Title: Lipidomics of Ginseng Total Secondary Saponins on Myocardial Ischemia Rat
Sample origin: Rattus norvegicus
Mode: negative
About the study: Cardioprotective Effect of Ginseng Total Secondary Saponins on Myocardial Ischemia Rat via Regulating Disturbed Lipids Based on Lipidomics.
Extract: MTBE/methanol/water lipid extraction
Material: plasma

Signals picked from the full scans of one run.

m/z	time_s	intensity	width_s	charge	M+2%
540.006	468	1.7e3	11	-	-
539.837	468	1.3e3	6	-	-
539.691	468	1.1e3	7	-	-
517.833	469	6.1e3	3	-	-
1109.682	469	6.0e3	8	1	-
1105.659	469	5.3e3	4	-	-
553.334	469	3.5e3	8	-	-
744.293	469	3.1e3	8	-	-
614.329	469	2.5e3	9	-	-
792.496	469	2.3e3	13	-	-
713.441	469	1.5e3	9	-	-
827.563	470	5.7e3	36	-	-
738.276	470	4.5e3	10	-	-
854.581	472	5.5e3	16	-	-
627.409	472	3.4e3	14	-	-
666.277	472	2.4e3	5	-	-
949.671	473	1.8e3	7	-	-
625.309	474	8.9e3	18	-	-
550.351	474	5.9e3	6	-	-
452.279	474	5.3e3	6	-	-
888.505	474	2.8e3	4	-	-
600.286	474	2.5e3	13	-	-
539.879	474	1.1e3	6	-	-
947.612	475	9.2e3	6	1	-
608.294	475	3.0e3	14	-	-
624.293	477	9.9e3	17	-	-
686.352	477	3.9e3	6	-	-
539.846	477	2.9e3	5	-	-
539.993	477	2.6e3	6	-	-
539.924	477	2.4e3	4	-	-
540.393	478	1.2e4	11	1	-
540.255	478	1.2e4	12	-	-
540.266	478	1.2e4	12	-	-
540.400	478	1.1e4	11	1	-
540.408	478	1.0e4	11	1	-
540.397	478	9.6e3	13	1	-
540.248	478	9.5e3	10	-	-
608.307	478	7.6e3	12	-	-
540.050	478	4.6e3	8	-	-
540.029	478	4.0e3	10	2	-
540.042	478	3.8e3	12	-	-
540.088	478	3.7e3	13	2	-
540.072	478	3.0e3	3	2	-
1027.632	479	6.0e3	9	-	-
540.105	479	3.8e3	11	2	-
1035.865	480	6.8e3	6	-	-
1036.582	480	5.2e3	9	-	-
540.095	480	5.0e3	11	3	-
540.017	480	4.0e3	10	2	-
539.790	480	3.1e3	12	3	-
539.976	480	2.8e3	13	-	-
517.840	481	9.3e3	8	2	-
540.058	481	4.9e3	10	2	-
540.075	481	4.6e3	12	2	-
540.084	481	4.3e3	13	2	-
540.607	481	4.2e3	7	-	-
541.297	481	4.1e3	13	-	-
1035.326	481	3.5e3	10	2	-
540.067	481	3.5e3	8	-	-
540.650	481	3.4e3	11	-	-
539.968	481	3.4e3	13	-	-
584.357	482	1.2e4	11	-	-
1035.881	482	5.4e3	9	-	-
1036.776	482	4.6e3	8	-	-
1036.799	482	4.3e3	9	-	-
540.665	482	3.7e3	12	-	-
539.861	482	3.6e3	12	3	-
540.023	482	3.3e3	11	2	-
1035.943	482	3.3e3	8	2	-
540.634	482	2.6e3	12	-	-
540.390	483	1.3e4	11	-	-
540.426	483	9.4e3	10	3	-
540.422	483	7.6e3	11	-	-
541.349	483	7.1e3	10	-	-
540.216	483	6.7e3	13	3	-
540.227	483	6.6e3	12	3	-
1035.499	483	6.6e3	8	-	-
540.206	483	6.5e3	12	3	-
1165.623	483	6.4e3	13	-	-
1035.809	483	6.0e3	8	1	-
541.372	483	5.7e3	10	-	-
540.145	483	5.2e3	7	3	-
540.100	483	4.9e3	9	3	-
540.457	483	4.9e3	14	-	-
540.128	483	4.8e3	14	3	-
1035.421	483	4.8e3	8	3	-
540.035	483	4.5e3	6	2	-
540.523	483	4.4e3	12	-	-
541.385	483	4.3e3	10	-	-
540.113	483	4.1e3	11	3	-
517.823	483	4.0e3	6	-	-
539.901	483	3.7e3	7	-	-
539.954	483	3.1e3	9	-	-
540.745	483	2.6e3	9	2	-
540.505	484	4.1e3	14	-	-
540.515	484	4.1e3	15	-	-
540.572	484	2.4e3	11	-	-
1026.639	485	8.5e3	14	-	-
579.342	485	6.5e3	23	-	-
1103.613	485	3.9e3	17	-	-
598.289	486	7.5e3	8	-	-
791.491	486	5.8e3	19	-	-
584.321	486	2.3e3	6	-	-
625.308	487	9.0e3	9	-	-
566.373	487	1.7e3	4	-	-
738.276	488	4.6e3	7	-	-
677.309	488	4.1e3	6	-	-
541.315	489	5.7e3	6	-	-
585.361	489	2.0e3	14	-	-
741.497	490	1.1e4	36	-	-
627.409	490	4.3e3	17	-	-
838.593	493	1.4e3	8	-	-
626.302	495	2.3e3	14	-	-
566.027	495	1.5e3	11	2	-
566.568	495	1.4e3	7	-	-
853.578	496	1.2e4	35	-	-
624.305	496	6.5e3	12	-	-
634.320	496	2.8e3	6	-	-
567.312	496	2.5e3	9	-	-
567.293	496	2.2e3	10	-	-
566.065	496	2.0e3	10	2	-
566.079	496	1.6e3	6	2	-
566.087	496	1.6e3	9	2	-
566.045	496	1.6e3	12	-	-
567.266	496	1.3e3	7	-	-
566.093	496	1.3e3	12	-	-
566.692	496	1.2e3	11	2	-
651.324	497	9.5e3	12	-	-
501.322	497	6.9e3	5	-	-
680.327	497	5.3e3	7	-	-
764.292	497	4.9e3	9	-	-
991.698	497	3.8e3	5	-	-
567.378	497	3.2e3	10	-	-
829.560	497	2.8e3	9	-	-
712.368	497	2.7e3	12	-	-
566.053	497	1.9e3	6	2	-
567.284	497	1.9e3	9	-	-
610.336	497	1.4e3	13	-	-
566.117	497	1.4e3	9	-	-
566.635	497	1.3e3	12	-	-
567.262	497	1.3e3	12	-	-
566.104	497	1.2e3	7	-	-
506.325	498	1.2e4	7	1	-
826.559	498	1.2e4	22	1	-
612.352	498	7.1e3	7	-	-
558.315	498	6.9e3	11	-	-
976.667	498	6.1e3	5	1	-
1104.687	498	5.0e3	9	1	-
567.367	498	5.0e3	9	-	-
610.373	498	4.8e3	9	-	-
618.308	498	4.3e3	13	1	-
1077.667	498	4.1e3	6	-	-
792.494	498	3.6e3	11	-	-
904.575	498	2.8e3	18	-	-
567.306	498	2.4e3	12	-	-
567.390	498	2.2e3	13	-	-
566.618	498	2.0e3	6	-	-
566.707	498	1.8e3	10	-	-
566.111	498	1.8e3	10	3	-
566.732	498	1.7e3	10	2	-
566.598	498	1.6e3	9	-	-
565.992	498	1.4e3	7	-	-
567.254	498	1.4e3	9	-	-
566.099	498	1.3e3	7	-	-
566.124	498	1.3e3	15	2	-
566.018	498	1.2e3	13	-	-
650.308	499	7.7e3	11	1	-
1075.697	499	6.7e3	16	1	-
605.358	499	3.6e3	9	-	-
719.313	499	2.8e3	12	-	-
567.402	499	2.0e3	9	-	-
566.611	499	1.5e3	9	-	-
855.584	499	1.5e3	8	-	-
566.699	499	1.3e3	7	-	-
566.666	499	1.2e3	6	-	-
565.808	499	1.2e3	9	-	-
566.644	499	1.1e3	13	-	-
652.328	500	2.5e3	7	-	-
566.135	500	1.4e3	10	3	-
566.654	500	1.2e3	17	-	-
566.038	500	1.1e3	14	-	-
566.623	500	1.0e3	9	-	-
565.938	500	9.9e2	10	-	-
526.342	501	3.9e3	4	-	-
770.310	501	2.8e3	14	-	-
1045.686	502	4.5e3	4	1	-
656.309	502	2.5e3	5	-	-
854.582	504	4.8e3	36	-	-
584.311	504	1.6e3	5	-	-
478.295	505	9.0e3	11	1	-
860.550	505	8.7e3	11	1	-
592.324	505	7.9e3	7	1	-
567.341	506	6.7e3	3	-	-
684.350	506	4.0e3	7	-	-
725.508	507	1.4e3	8	-	-
718.297	508	8.5e2	8	-	-
566.337	510	6.5e3	7	1	-
436.284	511	3.2e3	9	-	-
848.549	511	2.9e3	10	-	-
1063.698	512	8.5e3	5	1	-
